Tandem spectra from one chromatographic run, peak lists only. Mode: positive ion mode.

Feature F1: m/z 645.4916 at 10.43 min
above 40% of base peak at m/z 645.489.
10-40% at m/z 226.955	643.456.
below 10% at m/z 643.293	362.927	575.413	227.952	522.529	200.950	309.251.

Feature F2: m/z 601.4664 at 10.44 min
above 40% of base peak at m/z 601.463.
10-40% at m/z 158.961.
below 10% at m/z 395.160	566.887	599.873	585.382	531.406	161.098	442.722	330.249.

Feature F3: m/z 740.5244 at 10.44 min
above 40% of base peak at m/z 740.531	301.212	570.387	269.185	362.920	433.254	737.461.
10-40% at m/z 432.221	738.491	167.148.

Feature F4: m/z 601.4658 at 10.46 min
above 40% of base peak at m/z 601.462.
below 10% at m/z 158.964	226.952	294.940	599.394	531.410	362.931	412.760	591.895	420.817.

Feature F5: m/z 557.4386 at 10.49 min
above 40% of base peak at m/z 557.439.
below 10% at m/z 555.348	537.788	485.366	185.112	100.117	412.425	239.160	263.185	473.058.

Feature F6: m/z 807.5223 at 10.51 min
above 40% of base peak at m/z 807.520	569.324.
10-40% at m/z 497.304	343.139	226.950	789.507	415.157	535.277	598.374	630.369.

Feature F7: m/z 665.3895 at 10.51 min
above 40% of base peak at m/z 665.388	565.298.
10-40% at m/z 566.305	362.925	233.127	158.962	567.300	226.954	568.292	663.489.

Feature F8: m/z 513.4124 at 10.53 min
above 40% of base peak at m/z 513.411.
10-40% at m/z 510.557.
below 10% at m/z 484.267	510.358	325.170	306.775	453.394	226.957	277.090	489.815.

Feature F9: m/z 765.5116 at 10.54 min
above 40% of base peak at m/z 765.515.
10-40% at m/z 226.954	497.319	291.194	158.966	498.902.
below 10% at m/z 763.512	272.176	362.923	528.410.

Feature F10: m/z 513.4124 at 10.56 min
above 40% of base peak at m/z 513.411.
below 10% at m/z 311.931	510.563	511.344	510.346	511.811	162.049	184.903	444.857	502.890.

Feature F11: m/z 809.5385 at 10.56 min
above 40% of base peak at m/z 809.532	721.446.
10-40% at m/z 497.309	498.315	313.273	569.325	807.525	679.396	301.094	373.103.

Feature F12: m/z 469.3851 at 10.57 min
above 40% of base peak at m/z 469.384.
10-40% at m/z 467.537	466.529.
below 10% at m/z 467.300	245.066	425.331	336.927	140.141	390.203	216.923.

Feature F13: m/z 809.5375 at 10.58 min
above 40% of base peak at m/z 809.538.
10-40% at m/z 721.448	807.521	497.311	639.365	722.454.
below 10% at m/z 791.526	672.390	792.536	570.334.

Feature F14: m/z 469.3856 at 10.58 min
above 40% of base peak at m/z 469.386.
10-40% at m/z 467.537.
below 10% at m/z 466.534	467.350	466.828	173.120	414.736	334.954	373.215	278.922.

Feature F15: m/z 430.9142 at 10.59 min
above 40% of base peak at m/z 429.372	226.952.
10-40% at m/z 158.962	175.112	184.894.
below 10% at m/z 211.149	171.119	227.957	147.120	325.712.

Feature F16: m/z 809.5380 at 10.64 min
above 40% of base peak at m/z 809.537	807.524	639.369.
10-40% at m/z 226.954	722.456	791.524	497.302	721.455	641.380	679.413.

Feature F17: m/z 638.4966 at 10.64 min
above 40% of base peak at m/z 638.496	635.322.
10-40% at m/z 226.950	636.327	561.284	562.285	158.964	462.238	563.285	430.920.

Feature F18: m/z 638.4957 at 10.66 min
above 40% of base peak at m/z 638.496	635.321.
10-40% at m/z 636.320	561.283	226.954	562.283	362.930	430.913	564.295	518.265.

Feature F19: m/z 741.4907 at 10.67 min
above 40% of base peak at m/z 741.490.
below 10% at m/z 226.946	603.352	739.474	472.913	392.210	697.490	174.086	231.094	247.120.

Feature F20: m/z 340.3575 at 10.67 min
above 40% of base peak at m/z 340.355.
below 10% at m/z 338.345	276.964	330.239	338.196	263.121	184.890	321.323.

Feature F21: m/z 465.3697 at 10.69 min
above 40% of base peak at m/z 465.368.
10-40% at m/z 226.951.
below 10% at m/z 463.419	141.151	262.875	242.291	138.096	158.995	348.032	463.775.

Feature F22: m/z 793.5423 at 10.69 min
above 40% of base peak at m/z 793.543.
10-40% at m/z 497.303	320.861	791.535	226.959	569.353	420.830	669.436	582.256.
below 10% at m/z 135.054.

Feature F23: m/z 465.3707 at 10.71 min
above 40% of base peak at m/z 465.369.
10-40% at m/z 226.951.
below 10% at m/z 463.405	158.965	313.300	447.753	128.958	328.884	462.302	135.047.

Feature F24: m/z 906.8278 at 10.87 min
above 40% of base peak at m/z 226.949.
10-40% at m/z 362.926	770.845	430.910	294.939	158.964	838.827	634.868	702.856	253.889.

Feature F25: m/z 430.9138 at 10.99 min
above 40% of base peak at m/z 226.952.
10-40% at m/z 158.966	227.950	294.936	429.335	430.920	257.227	419.917	184.887	320.871.

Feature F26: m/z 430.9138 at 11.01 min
above 40% of base peak at m/z 226.953.
10-40% at m/z 158.964	227.961.
below 10% at m/z 294.931	157.109	360.220	362.929	184.895	220.115	190.098.

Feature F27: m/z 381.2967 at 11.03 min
above 40% of base peak at m/z 381.297.
10-40% at m/z 145.946	174.939	107.965.
below 10% at m/z 379.217	223.164	314.157	325.257	342.221	172.110.

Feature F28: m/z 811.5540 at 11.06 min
above 40% of base peak at m/z 811.553.
below 10% at m/z 569.331	301.088	158.965	226.952	373.107	793.551	639.407	809.533	597.357.

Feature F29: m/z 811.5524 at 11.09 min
above 40% of base peak at m/z 811.554.
10-40% at m/z 301.093	569.324	497.309	373.109	385.183	185.040	809.521	227.057	793.548.

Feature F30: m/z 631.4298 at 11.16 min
above 40% of base peak at m/z 430.915	226.951	362.924	631.433.
10-40% at m/z 158.963	498.904	467.370	629.425	294.934	376.234.

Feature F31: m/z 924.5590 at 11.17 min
above 40% of base peak at m/z 922.014.
10-40% at m/z 923.012	226.953	430.914	855.625	398.232.
below 10% at m/z 789.991	550.224	320.859	158.960.

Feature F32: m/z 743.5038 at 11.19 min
above 40% of base peak at m/z 743.504.
10-40% at m/z 741.499	242.926	740.543	642.815	232.911	690.486	268.857	540.876	444.068.

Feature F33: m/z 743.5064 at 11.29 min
above 40% of base peak at m/z 743.506.
below 10% at m/z 226.951	741.518	631.382	164.917	362.934	608.875	294.945	321.169	433.253.

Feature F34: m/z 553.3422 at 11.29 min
above 40% of base peak at m/z 497.280	498.282.
10-40% at m/z 441.215.
below 10% at m/z 499.290	551.372	442.219	550.620	553.350	482.092	498.362.

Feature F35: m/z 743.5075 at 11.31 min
above 40% of base peak at m/z 743.507.
below 10% at m/z 631.378	226.953	741.484	633.402	741.581	533.328	673.301.

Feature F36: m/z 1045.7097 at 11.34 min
above 40% of base peak at m/z 1045.709.
10-40% at m/z 362.928	226.952	770.846	430.911	158.966	906.828	702.860	838.843.
below 10% at m/z 1042.799.

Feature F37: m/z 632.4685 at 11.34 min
above 40% of base peak at m/z 632.470	226.952	376.229	362.926.
10-40% at m/z 430.915	158.964	629.419	498.905	358.222	377.232.

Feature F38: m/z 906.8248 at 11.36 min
above 40% of base peak at m/z 226.953.
10-40% at m/z 158.965	770.848	362.923	498.910	634.871	702.860	430.913	906.826	838.879.

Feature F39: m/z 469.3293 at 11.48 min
above 40% of base peak at m/z 467.537	466.524.
10-40% at m/z 254.895	466.333	467.295	422.972	467.380	287.763	200.954	270.023.

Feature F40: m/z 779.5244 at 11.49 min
above 40% of base peak at m/z 495.289	779.527.
10-40% at m/z 226.952	496.293	777.559	430.907	311.258	775.866	635.895	362.918.

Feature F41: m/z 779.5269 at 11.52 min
above 40% of base peak at m/z 779.524	495.293.
10-40% at m/z 496.297	497.298.
below 10% at m/z 362.921	495.180	252.872	123.113	776.577	353.186.

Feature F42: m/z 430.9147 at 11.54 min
above 40% of base peak at m/z 226.952.
10-40% at m/z 429.374	429.308	362.927	227.956	158.963.
below 10% at m/z 294.937	428.743	143.082	165.091.

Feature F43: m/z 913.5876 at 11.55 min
above 40% of base peak at m/z 913.584.
10-40% at m/z 773.519	774.524	226.950	659.352	158.960	911.808	494.568	430.950	216.917.

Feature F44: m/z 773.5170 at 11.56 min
above 40% of base peak at m/z 773.515.
10-40% at m/z 226.951.
below 10% at m/z 498.904	497.309	430.913	362.926	517.275	498.310	634.878	158.963.

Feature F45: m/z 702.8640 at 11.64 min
above 40% of base peak at m/z 226.951	430.915.
10-40% at m/z 362.924	158.964	498.902	566.886	700.492	637.438	699.498	634.859.

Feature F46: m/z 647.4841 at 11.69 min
above 40% of base peak at m/z 647.483	645.469.
10-40% at m/z 559.400	629.482	518.388	430.905	560.398	362.925	645.401	226.950.

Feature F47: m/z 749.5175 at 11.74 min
above 40% of base peak at m/z 749.515.
10-40% at m/z 746.843	495.294	496.293.
below 10% at m/z 226.954	747.843	746.551	747.515	473.322	745.825.

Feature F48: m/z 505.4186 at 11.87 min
above 40% of base peak at m/z 505.415.
10-40% at m/z 194.157	228.146	184.887	163.130	163.109	467.394	145.101	371.169.
below 10% at m/z 256.302.

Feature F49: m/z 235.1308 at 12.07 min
above 40% of base peak at m/z 235.132.
below 10% at m/z 179.099	199.880	192.137	233.120	189.087	137.062.

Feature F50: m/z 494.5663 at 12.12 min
above 40% of base peak at m/z 494.566.
10-40% at m/z 226.951.
below 10% at m/z 294.943	381.294	362.925	242.282	158.964	270.314	147.132	460.281.

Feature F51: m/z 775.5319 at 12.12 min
above 40% of base peak at m/z 775.532.
10-40% at m/z 497.306	226.951	519.291.
below 10% at m/z 430.915	243.077	773.864	642.412	269.219	637.415.

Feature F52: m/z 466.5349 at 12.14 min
above 40% of base peak at m/z 466.537.
below 10% at m/z 226.953	464.515	358.107	442.907	399.326	422.965	118.973	354.246	463.314.

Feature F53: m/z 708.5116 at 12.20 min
above 40% of base peak at m/z 708.511	495.266	663.456	551.329	496.267.
10-40% at m/z 607.392	664.458	552.330	439.206	665.457.

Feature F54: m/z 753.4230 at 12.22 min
above 40% of base peak at m/z 685.434	686.438.
10-40% at m/z 753.422	751.523	687.444	226.952.
below 10% at m/z 430.923	749.503	263.121	709.391.

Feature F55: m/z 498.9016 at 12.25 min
above 40% of base peak at m/z 226.952.
10-40% at m/z 158.964	496.569.
below 10% at m/z 252.885	189.169	227.962	295.311	495.572	496.311	495.522.

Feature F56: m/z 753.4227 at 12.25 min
above 40% of base peak at m/z 685.436	686.439.
10-40% at m/z 753.424	751.522	687.449	750.494.
below 10% at m/z 749.462	190.067	704.447	551.491.

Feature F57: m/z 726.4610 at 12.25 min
above 40% of base peak at m/z 685.437	686.439.
10-40% at m/z 687.442.
below 10% at m/z 688.445.

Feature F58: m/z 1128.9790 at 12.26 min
above 40% of base peak at m/z 466.532.
10-40% at m/z 467.541	226.955	362.924.
below 10% at m/z 158.965	1128.984	430.908	498.906	685.427	336.924.

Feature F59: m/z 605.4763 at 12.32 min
above 40% of base peak at m/z 605.477.
10-40% at m/z 603.408.
below 10% at m/z 226.958	283.320	603.482	215.081	602.520	569.360	159.078	158.966.

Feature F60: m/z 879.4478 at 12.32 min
above 40% of base peak at m/z 811.465	879.448	812.461.
10-40% at m/z 813.469	555.214	877.546	608.882	217.107	685.428	583.256.

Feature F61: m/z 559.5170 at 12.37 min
above 40% of base peak at m/z 559.517.
10-40% at m/z 557.488.
below 10% at m/z 557.537	557.420	300.287	226.952	540.043	289.247	556.527	218.927.

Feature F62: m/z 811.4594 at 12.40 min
above 40% of base peak at m/z 811.461.
10-40% at m/z 146.117	583.253.
below 10% at m/z 226.950	555.219	809.513	809.575	584.252	270.985	158.968.

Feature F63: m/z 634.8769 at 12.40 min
above 40% of base peak at m/z 226.949	430.913	362.927.
10-40% at m/z 158.967	498.902	431.925	631.475	632.498.
below 10% at m/z 376.236	311.295.

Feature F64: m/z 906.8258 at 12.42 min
above 40% of base peak at m/z 226.951	770.852	430.914	634.874.
10-40% at m/z 498.905	838.835	362.928	771.856	839.487	702.868.

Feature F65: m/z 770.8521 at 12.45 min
above 40% of base peak at m/z 226.950	498.897.
10-40% at m/z 430.912	362.922	634.874	158.963	566.893	632.437	353.234	369.169.

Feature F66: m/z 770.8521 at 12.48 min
above 40% of base peak at m/z 226.951	498.903	362.928	430.912.
10-40% at m/z 566.888	158.965	634.866	770.853	702.865	136.013.

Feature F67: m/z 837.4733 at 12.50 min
above 40% of base peak at m/z 226.951	837.478.
10-40% at m/z 702.857	430.910	362.922	498.899	583.251	566.892	634.876	158.965.

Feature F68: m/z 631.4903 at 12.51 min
above 40% of base peak at m/z 226.952	430.918	362.927.
10-40% at m/z 158.967	498.899	631.494	629.473.
below 10% at m/z 629.416	558.863	470.823.

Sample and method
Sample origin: Cyanobacteria
Mass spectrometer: maXis
Preparation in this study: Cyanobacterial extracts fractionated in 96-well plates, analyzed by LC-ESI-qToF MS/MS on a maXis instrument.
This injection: method: LC-ESI-qToF MS/MS, maXis
Title: Cyanobacteria
